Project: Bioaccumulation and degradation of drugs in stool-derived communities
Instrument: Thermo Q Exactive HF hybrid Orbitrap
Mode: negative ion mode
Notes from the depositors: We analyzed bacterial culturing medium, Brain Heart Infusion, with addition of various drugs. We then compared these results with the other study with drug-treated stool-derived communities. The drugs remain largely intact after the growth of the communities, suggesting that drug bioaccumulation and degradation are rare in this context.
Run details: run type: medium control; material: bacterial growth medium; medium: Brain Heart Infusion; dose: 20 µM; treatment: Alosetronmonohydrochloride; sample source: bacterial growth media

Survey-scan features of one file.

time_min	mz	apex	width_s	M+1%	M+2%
2.76	455.102	2.6e5	2	-	-
2.76	420.235	2.5e5	3	-	-
2.76	343.235	2.1e5	3	-	-
2.76	372.105	2.1e5	5	-	-
2.76	355.235	1.7e5	3	-	-
2.76	343.126	1.6e5	3	-	-
2.76	746.357	6.0e5	3	56	-
2.76	716.348	2.3e5	3	-	-
2.76	325.017	1.9e5	2	-	-
2.76	264.109	1.7e5	5	-	-
2.76	473.153	1.7e5	3	-	-
2.76	357.105	1.4e5	2	-	-
2.77	284.137	1.3e6	2	9	-
2.77	210.991	1.2e6	2	-	-
2.77	270.121	5.6e5	2	-	-
2.77	166.034	4.6e5	2	-	-
2.77	251.078	4.3e5	2	-	-
2.77	430.194	4.1e5	6	-	-
2.77	444.210	4.0e5	5	-	-
2.77	366.215	2.9e5	2	-	-
2.77	216.110	2.5e5	2	-	-
2.77	645.311	2.3e5	3	-	-
2.77	307.115	2.3e5	3	-	-
2.77	452.178	2.0e5	3	-	-
2.77	303.120	1.4e5	3	-	-
2.77	476.237	1.4e5	3	-	-
2.78	229.083	1.2e6	2	-	-
2.78	224.023	7.8e5	3	-	-
2.78	320.173	5.6e5	2	-	-
2.78	338.184	5.5e5	2	-	-
2.78	691.236	4.2e5	2	-	-
2.78	407.168	3.9e5	7	34	-
2.78	572.115	3.9e5	2	-	-
2.78	500.237	3.7e5	3	-	-
2.78	385.257	3.7e5	2	-	-
2.78	224.077	3.0e5	3	-	-
2.78	459.172	1.7e5	2	-	-
2.78	379.086	1.4e5	2	-	-
2.78	261.109	1.3e5	3	-	-
2.79	201.088	1.3e6	2	-	-
2.79	504.148	1.0e6	4	24	-
2.79	387.189	9.5e5	3	9	-
2.79	428.215	5.4e5	3	-	-
2.79	263.071	4.2e5	3	-	-
2.79	402.164	3.1e5	2	-	-
2.79	327.167	2.1e5	2	-	-
2.79	343.162	1.7e5	4	-	-
2.79	444.174	1.6e5	2	-	-
2.79	278.088	1.5e5	2	-	-
2.79	339.087	1.5e5	2	-	-
2.79	272.125	1.4e5	4	-	-
2.79	75.525	1.3e5	2	-	-
2.79	517.214	1.1e6	3	26	-
2.79	188.104	5.7e5	2	-	-
2.79	287.136	3.7e5	4	-	-
2.79	513.232	3.7e5	2	-	-
2.79	284.099	3.0e5	2	-	-
2.79	216.051	2.9e5	6	-	-
2.79	353.183	2.7e5	2	-	-
2.79	571.274	1.8e5	2	-	-
2.79	331.178	1.4e5	2	-	-
2.80	292.167	1.4e6	2	18	-
2.80	373.173	1.4e6	6	-	-
2.80	74.024	1.3e6	2	-	-
2.80	499.253	1.3e6	2	19	-
2.80	392.114	1.2e6	2	26	-
2.80	253.131	1.1e6	2	16	-
2.80	290.136	8.9e5	2	-	-
2.80	431.179	6.8e5	3	-	-
2.80	72.008	6.1e5	2	-	-
2.80	180.981	4.8e5	2	-	-
2.80	182.996	3.6e5	3	-	-
2.80	549.088	3.5e5	2	-	-
2.80	105.031	3.3e5	2	-	-
2.80	445.194	3.3e5	2	-	-
2.80	369.043	3.1e5	2	-	-
2.80	447.210	3.0e5	2	-	-
2.80	406.183	2.9e5	4	-	-
2.80	210.007	2.0e5	4	-	-
2.80	435.236	1.9e5	3	-	-
2.80	379.136	1.3e5	2	-	-
2.81	403.149	1.4e6	2	-	-
2.81	546.735	6.3e5	2	39	-
2.81	429.199	6.0e5	3	-	-
2.81	604.248	5.9e5	2	-	-
2.81	586.285	5.1e5	2	-	-
2.81	238.986	4.6e5	3	-	-
2.81	399.054	4.6e5	2	-	-
2.81	325.053	3.7e5	2	-	-
2.81	295.094	3.3e5	2	-	-
2.81	658.306	2.7e5	3	-	-
2.81	306.083	2.7e5	2	-	-
2.81	132.923	2.1e5	3	-	-
2.81	289.013	1.4e5	2	-	-
2.81	191.976	1.3e5	5	-	-
2.81	288.120	1.6e6	4	-	-
2.81	87.008	9.8e5	7	-	-
2.81	195.992	7.1e5	2	-	-
2.81	246.109	6.8e5	3	-	-
2.81	88.987	5.7e5	3	-	-
2.81	85.028	4.3e5	6	-	-
2.81	132.042	3.0e5	2	-	-
2.81	529.263	2.6e5	2	-	-
2.81	404.187	2.5e5	4	-	-
2.81	474.221	2.4e5	5	-	-
2.81	268.050	2.2e5	2	-	-
2.82	147.042	1.2e6	2	-	-
2.82	220.082	1.1e6	3	-	-
2.82	138.984	1.1e6	2	-	-
2.82	315.081	9.4e5	2	-	-
2.82	183.970	9.1e5	2	-	-
2.82	129.019	8.2e5	2	-	-
2.82	629.309	7.8e5	2	33	-
2.82	293.099	7.2e5	2	-	-
2.82	374.168	7.2e5	2	-	-
2.82	201.981	6.7e5	2	-	-
2.82	389.168	6.6e5	4	-	-
2.82	383.114	5.6e5	2	-	-
2.82	279.018	5.2e5	2	-	-
2.82	95.024	4.9e5	2	-	-
2.82	393.994	4.9e5	2	-	-
2.82	297.086	4.8e5	2	-	-
2.82	502.216	4.7e5	2	-	-
2.82	365.157	4.6e5	2	-	-
2.82	191.006	4.3e5	5	-	-
2.82	345.050	4.2e5	3	-	-
2.82	419.131	3.6e5	2	-	-
2.82	94.994	3.1e5	2	-	-
2.82	261.073	3.1e5	2	-	-
2.82	71.013	2.9e5	2	-	-
2.82	364.119	2.7e5	2	-	-
2.82	260.039	2.4e5	2	-	-
2.82	382.173	2.3e5	5	-	-
2.82	330.131	1.8e5	4	-	-
2.83	239.077	1.5e6	2	-	-
2.83	280.104	1.3e6	3	-	-
2.83	417.163	9.7e5	2	-	-
2.83	193.035	7.4e5	4	-	-
2.83	258.109	5.4e5	2	-	-
2.83	443.080	5.3e5	2	-	-
2.83	345.142	5.0e5	2	-	-
2.83	676.306	5.0e5	2	-	-
2.83	253.013	4.8e5	2	-	-
2.83	289.068	3.5e5	2	-	-
2.83	146.542	3.4e5	2	-	-
2.83	145.551	3.2e5	2	-	-
2.83	194.027	3.2e5	3	-	-
2.83	409.146	3.1e5	1	-	-
2.83	205.976	3.0e5	2	-	-
2.83	459.137	2.3e5	2	-	-
2.83	397.147	2.1e5	2	-	-
2.83	248.077	2.1e5	4	-	-
2.83	357.226	1.9e5	5	-	-
2.83	240.099	1.7e5	3	-	-
2.83	199.072	1.3e5	5	-	-
2.83	387.236	1.3e5	3	-	-
2.83	174.088	1.1e6	2	-	-
2.83	602.195	4.8e5	2	-	-
2.83	131.082	4.2e5	2	-	-
2.83	337.125	3.5e5	4	-	-
2.83	278.124	2.9e5	5	-	-
2.83	78.958	1.7e5	2	-	-
2.84	393.153	9.1e5	3	-	-
2.84	202.083	7.2e5	2	-	-
2.84	456.210	6.2e5	2	-	-
2.84	343.210	4.9e5	3	-	-
2.84	324.168	3.8e5	3	-	-
2.84	416.179	1.9e5	5	-	-
2.84	190.035	1.9e5	4	-	-
2.85	318.131	1.2e6	3	15	-
2.85	171.006	7.3e5	2	-	-
2.85	308.099	6.4e5	3	-	-
2.85	293.049	3.7e5	3	-	-
2.85	215.032	2.6e5	2	-	-
2.85	343.235	2.5e5	2	-	-
2.85	289.123	1.7e5	2	-	-
2.85	711.405	1.6e5	2	-	-
2.85	210.991	1.4e6	2	-	-
2.85	523.325	1.2e6	3	27	-
2.85	315.204	9.2e5	3	15	-
2.85	559.200	6.9e5	2	-	-
2.85	276.120	6.7e5	3	-	-
2.85	511.098	6.5e5	1	-	-
2.85	701.274	5.1e5	1	-	-
2.85	385.173	3.8e5	2	-	-
2.85	235.076	3.5e5	2	-	-
2.85	537.168	3.1e5	2	-	-
2.85	499.180	3.0e5	1	-	-
2.85	173.926	2.7e5	3	-	-
2.85	180.059	1.9e5	3	-	-
2.85	532.226	1.7e5	4	-	-
2.85	415.184	1.6e5	6	-	-
2.85	401.216	1.6e5	7	-	-
2.85	577.192	1.6e5	2	-	-
2.85	253.056	1.4e5	3	-	-
2.85	292.068	1.4e5	4	-	-
2.86	341.109	1.5e6	2	-	-
2.86	545.184	1.0e6	2	34	-
2.86	547.227	9.5e5	3	71	-
2.86	377.086	9.1e5	2	15	37
2.86	729.232	7.5e5	2	-	-
2.86	228.064	7.1e5	3	-	-
2.86	415.231	5.4e5	2	19	-
2.86	250.093	5.0e5	5	-	-
2.86	96.778	4.9e5	2	-	-
2.86	601.211	3.6e5	2	-	-
2.86	96.780	3.5e5	2	-	-
2.86	329.219	3.5e5	5	-	-
2.86	473.163	3.4e5	2	-	-
2.86	504.232	2.6e5	3	-	-
2.86	592.211	2.2e5	2	-	-
2.86	358.174	2.2e5	2	-	-
2.86	122.072	2.1e5	2	-	-
2.86	166.062	2.1e5	3	-	-
2.86	557.258	2.0e5	3	-	-
2.86	218.030	2.0e5	3	-	-
2.86	168.042	1.8e5	3	-	-
2.86	446.152	1.5e5	3	-	-
2.86	159.077	1.4e5	3	-	-
2.86	622.220	1.3e5	3	-	-
2.86	521.173	1.3e5	2	-	-
2.86	129.936	1.3e5	2	-	-
2.87	589.210	1.2e6	2	30	-
2.87	431.104	1.2e6	3	16	-
2.87	558.216	7.7e5	2	-	-
2.87	722.301	6.8e5	3	34	-
2.87	354.178	6.7e5	3	-	-
2.87	459.045	5.7e5	2	-	-
2.87	414.200	4.6e5	2	-	-
2.87	598.285	4.3e5	3	-	-
2.87	373.192	4.0e5	2	-	-
2.87	167.997	3.8e5	2	-	-
2.87	401.168	3.0e5	3	-	-
2.87	475.131	2.6e5	2	-	-
2.87	396.189	2.4e5	2	-	-
2.87	311.038	2.1e5	2	-	-
2.87	416.252	2.0e5	2	-	-
2.87	304.145	2.0e5	2	-	-
2.87	320.146	1.8e5	2	-	-
2.87	745.300	1.5e5	2	-	-
2.88	403.183	1.3e6	6	-	-
2.88	547.200	1.0e6	1	-	-
2.88	433.194	7.9e5	3	-	-
2.88	518.173	5.7e5	2	-	-
2.88	419.179	3.9e5	3	-	-
2.88	587.268	3.3e5	2	-	-
2.88	276.139	3.0e5	3	-	-
2.88	373.221	2.4e5	3	-	-
2.88	395.131	2.1e5	3	-	-
2.88	323.029	8.7e5	2	-	-
2.88	304.115	6.9e5	2	-	-
2.88	473.091	5.5e5	2	-	-
2.88	178.072	5.4e5	2	-	-
2.88	544.226	4.3e5	2	-	-
2.88	460.205	4.2e5	5	-	-
2.88	329.147	3.7e5	2	-	-
2.88	343.162	3.2e5	2	-	-
2.88	487.216	2.5e5	4	-	-
2.88	447.173	2.3e5	4	-	-
2.88	543.690	2.2e5	3	-	-
2.88	375.152	1.9e5	3	-	-
2.88	453.210	1.6e5	2	-	-
2.89	253.131	6.8e5	2	-	-
2.89	246.109	6.2e5	2	-	-
2.89	677.339	3.8e5	2	-	-
2.89	206.067	3.0e5	2	-	-
2.89	329.194	2.4e5	3	-	-
2.89	547.289	2.1e5	2	-	-
2.89	140.011	1.9e5	2	-	-
2.90	115.003	9.3e5	2	-	-
2.90	161.056	9.0e5	3	-	-
2.90	537.063	6.2e5	1	-	-
2.90	114.019	5.5e5	2	-	-
2.90	133.027	3.1e5	2	-	-
2.90	236.023	2.6e5	2	-	-
2.90	405.071	2.4e5	2	-	-
2.90	166.965	2.2e5	3	-	-
2.90	242.998	1.7e5	1	-	-
2.90	71.013	1.3e5	2	-	-
2.90	190.968	1.0e6	6	-	-
2.90	202.083	6.3e5	3	-	-
2.90	415.124	5.0e5	2	-	-
2.90	373.065	3.8e5	2	-	-
2.90	185.056	3.8e5	3	-	-
2.90	308.162	3.6e5	3	-	-
2.90	371.157	3.5e5	2	-	-
2.90	301.044	2.9e5	2	-	-
2.90	543.243	2.8e5	2	-	-
2.90	198.991	2.2e5	2	-	-
2.90	400.231	1.5e5	3	-	-
2.90	186.965	1.4e5	2	-	-
2.90	229.012	1.3e5	2	-	-
2.91	322.045	1.3e6	3	-	-
2.91	483.294	1.1e6	2	25	-
2.91	342.143	7.7e5	2	-	-
2.91	158.925	6.1e5	2	-	-
2.91	420.022	5.3e5	2	-	-
2.91	443.632	5.1e5	2	34	-
2.91	488.878	5.0e5	2	-	-
2.91	294.928	4.5e5	2	-	-
2.91	257.125	4.0e5	4	-	-
2.91	178.940	3.6e5	2	-	-
2.91	257.114	3.5e5	2	-	-
2.91	197.895	3.3e5	2	-	-
2.91	204.015	3.0e5	2	-	-
2.91	277.033	2.9e5	2	-	-
2.91	559.238	2.8e5	5	-	-
2.91	314.906	2.5e5	2	-	-
2.91	355.103	2.5e5	2	-	-
2.91	443.192	2.4e5	2	-	-
2.91	364.065	1.6e5	3	-	-
2.92	303.131	6.9e5	3	-	-
2.92	401.108	3.7e5	2	-	-
2.92	210.962	3.5e5	2	-	-
2.92	264.147	3.4e5	2	-	-
2.92	412.112	3.3e5	2	-	-
2.92	112.936	3.0e5	2	-	-
2.92	331.055	2.7e5	2	-	-
2.92	272.089	2.6e5	2	-	-
2.92	376.136	2.5e5	4	-	-
2.92	178.884	2.4e5	2	-	-
2.92	238.003	1.9e5	2	-	-
2.92	460.028	4.5e5	2	-	-
2.92	164.956	3.1e5	3	-	-
2.92	301.188	3.0e5	5	-	-
2.92	216.928	3.0e5	2	-	-
2.92	330.071	2.0e5	3	-	-
2.92	406.076	2.0e5	3	-	-
2.92	688.353	1.5e5	3	-	-
2.92	502.252	1.4e5	3	-	-
2.92	698.312	1.3e5	3	-	-
2.93	116.071	1.3e6	7	-	-
2.93	383.059	6.0e5	2	-	-
2.93	300.049	4.4e5	2	-	-
2.93	297.083	3.4e5	2	-	-
2.93	199.001	3.4e5	3	-	-
2.93	85.028	3.3e5	3	-	-
2.93	270.157	2.0e5	3	-	-
2.94	274.105	1.2e6	3	12	-
2.94	369.058	7.9e5	2	-	-
2.94	433.158	5.9e5	3	-	-
2.94	543.170	5.0e5	2	-	-
2.94	404.131	2.8e5	2	-	-
2.94	479.146	1.8e5	3	-	-
2.94	248.077	1.6e5	2	-	-
2.95	309.132	1.3e6	2	-	-
2.95	445.193	1.3e6	2	-	-
2.95	308.099	1.2e6	3	20	-
2.95	156.077	1.1e6	2	-	-
2.95	246.073	1.1e6	2	-	-
2.95	180.148	8.5e5	2	-	-
2.95	328.174	6.3e5	2	-	-
2.95	673.270	6.2e5	2	30	-
2.95	444.246	6.1e5	3	-	-
2.95	195.051	6.0e5	4	-	-
2.95	619.305	5.9e5	2	-	-
2.95	673.317	4.0e5	2	-	-
2.95	293.099	3.8e5	2	-	-
2.95	420.174	3.8e5	2	-	-
2.95	110.071	3.2e5	2	-	-
2.95	307.115	2.5e5	3	-	-
2.95	251.115	2.3e5	4	-	-
2.95	375.152	1.6e5	2	-	-
2.95	346.137	1.4e5	2	-	-
2.95	393.222	1.5e6	2	-	-
2.95	188.067	1.3e6	2	-	-
2.95	259.105	1.0e6	2	-	-
2.95	266.088	9.3e5	4	10	-
2.95	345.214	9.3e5	2	-	-
2.95	292.115	9.1e5	2	-	-
2.95	242.151	8.7e5	3	13	-
2.95	567.334	8.2e5	2	-	-
2.95	155.059	6.6e5	2	-	-
2.95	239.115	6.4e5	2	-	-
2.95	280.104	5.7e5	3	-	-
2.95	236.077	5.7e5	4	-	-
2.95	190.072	5.4e5	4	-	-
2.95	521.327	5.4e5	2	-	-
2.95	93.045	4.2e5	2	-	-
2.95	430.231	3.6e5	3	-	-
2.95	387.152	3.6e5	2	-	-
2.95	317.110	3.6e5	5	-	-
2.95	61.987	3.4e5	4	-	-
2.95	379.136	3.0e5	2	-	-
2.95	351.141	3.0e5	2	-	-
2.95	455.263	2.2e5	3	-	-
2.95	137.035	2.2e5	3	-	-
2.95	531.279	2.1e5	3	-	-
2.95	108.056	2.0e5	3	-	-
2.95	206.067	1.9e5	3	-	-
2.95	132.923	1.8e5	5	-	-
2.95	95.024	1.5e5	15	-	-
2.95	473.273	1.5e5	2	-	-
2.95	386.241	1.4e5	2	-	-
2.95	498.232	1.4e5	2	-	-
2.96	176.056	1.3e6	4	8	-
2.96	373.209	1.3e6	3	21	-
2.96	68.995	7.3e5	12	-	-
2.96	290.099	6.6e5	3	-	-
2.96	162.040	6.4e5	3	-	-
